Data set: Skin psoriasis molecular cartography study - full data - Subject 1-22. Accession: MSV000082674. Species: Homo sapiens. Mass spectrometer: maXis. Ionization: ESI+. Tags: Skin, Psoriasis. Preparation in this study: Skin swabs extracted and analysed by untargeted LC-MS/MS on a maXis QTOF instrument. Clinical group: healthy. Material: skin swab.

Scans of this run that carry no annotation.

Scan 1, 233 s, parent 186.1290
163.115;100
186.130;60
181.123;28
164.116;23
145.102;12
127.096;8
95.020;8
93.037;8
182.121;7
79.004;5
167.105;5
180.017;5

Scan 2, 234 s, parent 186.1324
186.130;100
163.115;88
181.127;41
145.106;22
146.100;8
182.122;7
79.020;6
164.114;6
95.015;6
123.081;6
127.098;5
84.957;5

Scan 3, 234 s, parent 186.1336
163.113;100
186.130;78
181.123;24
145.102;19
164.119;11
127.102;7
147.103;6
146.108;6
75.020;5
99.063;4

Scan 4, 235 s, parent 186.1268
163.115;100
186.130;100
181.126;14
127.094;14
181.956;9
164.115;6
95.022;6
77.004;5
143.076;5
128.950;4

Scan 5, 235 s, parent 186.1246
163.115;100
181.124;37
164.125;12
145.103;11
99.064;10
127.095;9
182.127;7
83.085;5
181.966;5
112.989;4
159.978;4

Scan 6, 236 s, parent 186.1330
163.115;100
186.130;77
181.126;65
164.119;24
182.125;21
145.103;10
83.085;8
121.073;7
125.097;6
181.950;6
117.017;6
165.113;5
128.096;5
169.132;5

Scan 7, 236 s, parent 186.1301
163.115;100
186.131;61
181.124;20
145.108;15
164.116;10
127.097;6

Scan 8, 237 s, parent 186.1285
186.131;100
163.114;97
181.126;33
145.107;16
164.113;11
127.095;10
99.061;10
86.100;7
86.043;6
117.074;6
125.989;5
107.053;5
178.006;5
182.132;5

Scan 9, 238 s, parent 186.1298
186.130;100
163.114;68
181.125;21
164.116;14
145.104;7
107.052;6
131.934;4

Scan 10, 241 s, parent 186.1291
163.114;100
186.130;92
181.125;61
145.102;14
128.098;8
118.944;6
164.124;6
134.075;5
182.132;5
181.955;5
107.049;5
147.086;5
136.088;4
146.104;4
89.038;4
159.974;4

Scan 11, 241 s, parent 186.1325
163.115;100
186.131;72
181.127;28
164.116;12
145.103;12
127.093;5
89.041;4

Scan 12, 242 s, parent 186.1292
163.113;100
186.129;46
181.125;29
182.121;11
164.112;9
146.109;8
127.095;7
95.017;7
181.945;4
161.022;4

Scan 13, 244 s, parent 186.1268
163.114;100
181.126;86
164.119;30
127.093;25
145.104;13
93.038;10
83.082;9
128.098;8
182.127;7
161.966;7
97.994;6
75.029;5
109.064;5
135.945;4
128.951;4

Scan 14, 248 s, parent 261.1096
261.113;100
98.973;18
152.070;18
161.090;11
159.006;4

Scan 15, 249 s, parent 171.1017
171.098;100
97.066;23
125.095;22
93.065;20
96.088;20
81.069;19
111.041;16
99.047;13
135.076;13
150.010;13
83.050;11
113.097;10

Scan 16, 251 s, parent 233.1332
233.135;100
91.055;25
218.114;12
86.095;11
146.110;11
173.125;10
167.086;9
179.080;8
203.082;6
217.102;3

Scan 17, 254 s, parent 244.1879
226.182;100
226.223;31
227.176;24
214.142;18
173.136;17
125.099;16
225.187;13
198.188;11
211.159;11
202.981;11
139.105;10
178.848;5

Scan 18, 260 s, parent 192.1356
192.138;100
119.045;10
164.104;8
102.969;3

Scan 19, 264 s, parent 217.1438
217.140;100
189.117;22
97.099;20
86.058;20
97.063;17
177.007;15
172.014;15
177.086;15
189.096;13
171.100;13
199.074;9

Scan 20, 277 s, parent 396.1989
396.200;100
228.160;99
229.161;12

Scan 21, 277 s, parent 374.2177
228.160;100
214.143;15
229.161;15
374.217;8
342.191;4

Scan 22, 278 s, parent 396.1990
228.158;100
396.200;98
229.162;17

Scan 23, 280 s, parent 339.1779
339.179;100
99.049;13
215.139;13
337.333;12
238.955;11
194.099;11
243.062;10
302.116;8
225.103;8
337.196;6
233.064;4

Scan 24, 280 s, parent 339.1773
339.178;100
229.194;13
163.069;9
109.061;9
168.031;8
249.051;8
116.066;7
161.094;7
337.202;6
323.189;6
294.005;6
245.072;5
257.247;5
334.977;5
241.098;5
296.148;4
239.250;3

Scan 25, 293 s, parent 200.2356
176.970;100
140.045;93

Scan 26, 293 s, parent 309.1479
309.151;100
162.066;57
235.075;27
185.101;22
163.072;12
169.054;10
249.124;8
253.087;8
202.071;8
250.959;8
159.110;8
119.085;8
229.090;8
255.119;7
290.212;7
292.172;7
107.056;7
217.094;7

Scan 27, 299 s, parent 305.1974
187.097;100
145.125;79
305.200;59
144.075;43
161.082;39
273.163;34
213.096;30
303.152;29
115.070;26
89.060;25
101.092;25
143.069;23
290.243;23
111.052;22
206.157;22
188.101;21
289.232;20
264.129;20

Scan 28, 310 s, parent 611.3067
611.300;100
423.198;16
437.214;12
609.330;9
455.146;8
189.994;6
139.077;6
353.252;5
222.077;5
418.211;5
285.105;5
95.050;5
395.201;5
327.134;4
437.752;4
608.343;4
212.089;4
453.247;4

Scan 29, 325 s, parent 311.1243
254.104;100
237.108;91
91.054;82
195.135;82
251.090;67
153.126;64
199.075;64
179.146;63
290.211;63
165.124;59
125.092;55
309.113;54
238.091;46
255.160;46
247.163;45
295.186;45
293.857;23

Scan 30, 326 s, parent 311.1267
311.126;100
142.940;23
177.124;17
255.117;16
151.078;14
197.153;13
295.189;12
275.196;11
289.163;10
309.243;10
246.013;10

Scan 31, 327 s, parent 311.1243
311.128;100
294.211;11
271.160;11
293.268;9
142.941;8
235.105;8
276.214;8
309.196;8
217.129;7
154.090;6
167.020;3
204.247;2

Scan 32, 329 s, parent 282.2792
205.121;100
241.107;87
252.261;68
266.180;63
253.270;39

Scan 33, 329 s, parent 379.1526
379.148;100
189.119;8
377.217;7
283.250;7
181.084;6
212.918;5
177.160;5
257.013;5
249.202;4
202.056;3
259.969;3
338.196;3
377.185;3
319.022;3
209.905;2

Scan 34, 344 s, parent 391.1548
391.149;100
149.019;14
173.026;12
206.127;11
251.160;10
261.074;10
216.076;9
389.267;9
192.095;9
149.129;8
389.336;8
95.090;8
239.097;7
137.130;7
270.234;6
389.247;6
167.067;6
375.245;6

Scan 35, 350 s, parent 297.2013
134.103;100
279.250;94
295.147;78
295.217;78
175.092;63
281.284;60
280.237;57
237.096;54
278.116;50

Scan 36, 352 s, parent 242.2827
242.281;100
133.100;15
227.196;10

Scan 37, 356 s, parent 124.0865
124.087;100
123.091;40
124.038;36

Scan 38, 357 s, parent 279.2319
279.229;100
261.221;18
223.164;17
115.079;14
141.001;13
121.100;13
237.185;12
109.096;12
165.161;11
204.149;11
263.194;11
262.062;10
131.083;9
137.134;9
155.111;9
209.140;9
241.961;8
236.055;7

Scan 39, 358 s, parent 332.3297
119.086;100
275.198;65
296.169;64
212.240;58
181.123;46
137.004;39
213.235;37
119.050;36
290.872;36
313.282;34
223.210;32
195.119;30
330.799;19

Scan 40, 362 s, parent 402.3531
402.358;100
283.263;95
284.266;18

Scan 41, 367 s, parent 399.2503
399.246;100
283.265;42
299.159;31
199.075;18
339.152;14
143.024;12
98.981;12
301.164;11
343.185;11
195.173;11
197.098;10
397.320;9
371.251;9
328.274;8
337.208;7
382.271;6
200.084;5
341.082;5

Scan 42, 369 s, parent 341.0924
341.092;100
165.064;17
339.154;10
322.241;10
229.047;9
281.230;9
245.248;8
167.089;8
123.042;7
265.062;7
235.082;7
236.109;7
91.059;6
339.236;6
226.081;6
339.269;6
339.301;6
163.077;6

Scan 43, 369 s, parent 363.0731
363.077;100
361.238;31
250.092;22
106.050;17
187.138;16
225.159;15
257.179;14
205.101;12
264.107;9
100.084;5

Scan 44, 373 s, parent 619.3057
619.310;100
540.002;12
247.935;10
274.930;7
499.360;6
287.957;6
558.012;6
477.985;6
227.961;5
239.084;5
393.978;5
177.111;5
475.998;5
227.928;4
391.971;4
311.946;4
349.960;4
455.983;4

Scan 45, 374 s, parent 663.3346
663.338;100
661.450;38
543.385;17
243.151;9
544.390;9
309.132;8
123.119;7
191.108;6
107.048;6
133.082;6
239.087;5
261.155;5
89.061;5
374.000;5
149.094;5
229.158;5
191.138;5
167.070;5

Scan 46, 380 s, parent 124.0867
124.089;100
123.092;30
123.118;20
124.035;18
123.044;12

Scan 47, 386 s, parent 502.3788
485.345;100
502.376;88
359.209;42
486.358;37
291.234;23
247.207;14
113.058;11
177.111;9
193.120;9
360.209;9
423.317;9
335.256;8
188.144;8
266.829;8
500.371;8
133.088;8
273.211;8
189.101;7

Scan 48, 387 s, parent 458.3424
315.180;100
441.316;72
377.326;31
456.337;19
442.324;19
165.088;19
247.204;16
316.185;16
178.116;11
191.109;11
206.035;9
292.239;9
169.089;9
391.150;9
243.138;8
277.096;8
323.135;8
396.183;8

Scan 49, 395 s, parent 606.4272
606.426;100
604.442;10
467.343;8
271.166;8
444.359;7
573.333;7
309.203;6
115.110;6
177.087;6
173.092;6
361.207;6
259.128;6
384.125;6
268.125;5
275.055;5
175.069;5
247.140;5
279.220;5

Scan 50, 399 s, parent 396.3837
396.384;100
197.104;4
99.081;3
123.118;3
394.302;3
271.150;3
334.314;2
133.087;2
247.130;2
339.163;2
140.143;2
196.126;2
231.113;2
279.092;2
381.288;2
265.140;2
393.248;2
217.105;2

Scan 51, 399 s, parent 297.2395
297.239;100
279.233;11
185.155;9
253.256;9
263.238;7
178.174;7
125.023;6
295.205;5
234.228;5
251.239;3

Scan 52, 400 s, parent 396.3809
396.383;100
163.104;10
95.081;8
219.018;7
256.257;7
377.273;5
378.334;5
377.326;4
151.144;3

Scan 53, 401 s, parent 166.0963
166.095;100
124.086;35
84.957;8
143.993;7

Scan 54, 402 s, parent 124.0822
83.062;100

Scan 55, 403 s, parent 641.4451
623.428;100
435.322;62
177.114;45
239.141;39
155.143;35
203.176;33
453.326;33
137.129;29
241.164;23
624.453;23
189.130;21
449.307;21
206.099;20
120.092;19
639.415;19
133.085;18
155.084;18
283.268;17

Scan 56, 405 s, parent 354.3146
331.302;100
332.304;35
349.314;15
295.197;14
95.017;14
117.073;13
195.203;11
262.103;9
231.128;8
313.299;8
313.185;6
314.297;5
333.316;5

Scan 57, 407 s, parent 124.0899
124.087;100
106.031;9

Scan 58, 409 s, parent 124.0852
124.086;100
124.038;24
124.117;9

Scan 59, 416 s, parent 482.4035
465.381;100
482.399;53
285.010;15
271.266;15
300.068;14
89.052;13
127.152;12
464.043;11
479.363;11
392.206;11
480.331;10
234.000;10
284.179;10
111.080;9
239.146;9
257.191;9
479.248;9
466.402;9

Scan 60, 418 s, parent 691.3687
691.365;100
571.426;14
611.452;7
283.258;7
688.453;7
137.130;6
169.085;6
579.422;6
287.156;6
599.342;6
523.348;5
631.415;5
283.187;5
166.971;5
377.202;5
689.389;5
155.946;5
677.491;5

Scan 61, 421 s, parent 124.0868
124.087;100
108.049;6

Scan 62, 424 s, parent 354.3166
354.318;100
331.302;68
332.303;24
313.295;21
314.299;19
349.314;18
285.025;10
227.191;10
217.206;8
201.124;7
275.234;7
231.204;7
148.090;6
156.186;6
262.227;6
315.280;6
336.297;6
231.071;6

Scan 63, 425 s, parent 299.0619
299.060;100
284.031;16
281.052;16
283.046;15
256.262;11
254.245;11
225.044;9
268.999;9
208.034;9
265.016;7
121.060;7
97.073;7
282.222;6
221.151;6
281.231;5
283.288;5
250.983;4
257.250;3

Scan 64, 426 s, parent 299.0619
299.060;100
283.032;23
284.028;17
250.993;13
266.994;13
263.240;10
257.249;9
262.260;8
268.018;8
210.995;7
177.129;6
225.045;6
265.022;5
281.051;5
267.023;5
284.997;5
227.042;5
236.172;4

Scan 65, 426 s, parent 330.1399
299.064;100
239.231;72
313.268;26
90.073;21
284.040;18
139.111;16
300.071;15
281.062;14
203.066;13
223.095;13
285.029;13
99.117;12
286.002;12
328.309;11
173.088;11
172.015;10
314.276;10
302.236;6

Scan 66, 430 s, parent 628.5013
177.118;100
133.089;99
611.492;74
283.210;55
173.130;51
612.486;46
197.131;45
215.139;45
625.443;45
227.146;44
295.212;43
99.078;42
186.100;39
429.367;39
99.118;37
255.058;37
609.427;36
157.087;35

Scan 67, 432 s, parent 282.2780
282.276;100
137.133;17
97.098;14
163.157;13
247.235;12
237.219;11
125.129;11
153.104;11
187.069;11
220.209;10
223.094;10
95.088;9
266.252;8
280.317;8

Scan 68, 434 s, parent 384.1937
384.198;100
120.072;12
168.030;11
121.065;8
382.194;8
298.049;7
366.164;6
323.252;6
117.088;6
382.414;6
277.200;5
367.364;5
325.203;4
257.010;3
272.056;2
332.091;2

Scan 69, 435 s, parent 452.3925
435.369;100
436.367;26
133.088;23
239.151;14
452.395;9
195.124;6
285.284;5
204.103;5
209.150;4
450.359;4
271.232;4
406.303;4

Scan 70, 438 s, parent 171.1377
171.139;100
130.058;18

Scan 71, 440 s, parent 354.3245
331.304;100
313.295;14
332.301;14
349.312;9
131.087;8
113.075;7
279.305;5
333.307;5
314.302;5
145.101;4
245.151;4
320.309;4
101.046;4

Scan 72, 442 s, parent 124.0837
124.087;100
124.038;13
123.094;12
124.131;1
123.961;1

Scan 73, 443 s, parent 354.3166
331.304;100
354.319;74
332.304;16
313.290;14
314.290;11
147.083;10
349.314;9
121.067;7
145.105;5
97.050;5
293.170;4
117.080;4
333.305;4
107.055;4

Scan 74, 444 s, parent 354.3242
331.301;100
313.293;57
332.309;19
95.015;13
349.310;13
314.294;11
131.087;11
147.121;8
290.253;8
192.152;8
333.308;7
352.303;7
319.265;7
350.309;6
115.059;6
95.090;6
113.074;6
177.127;6
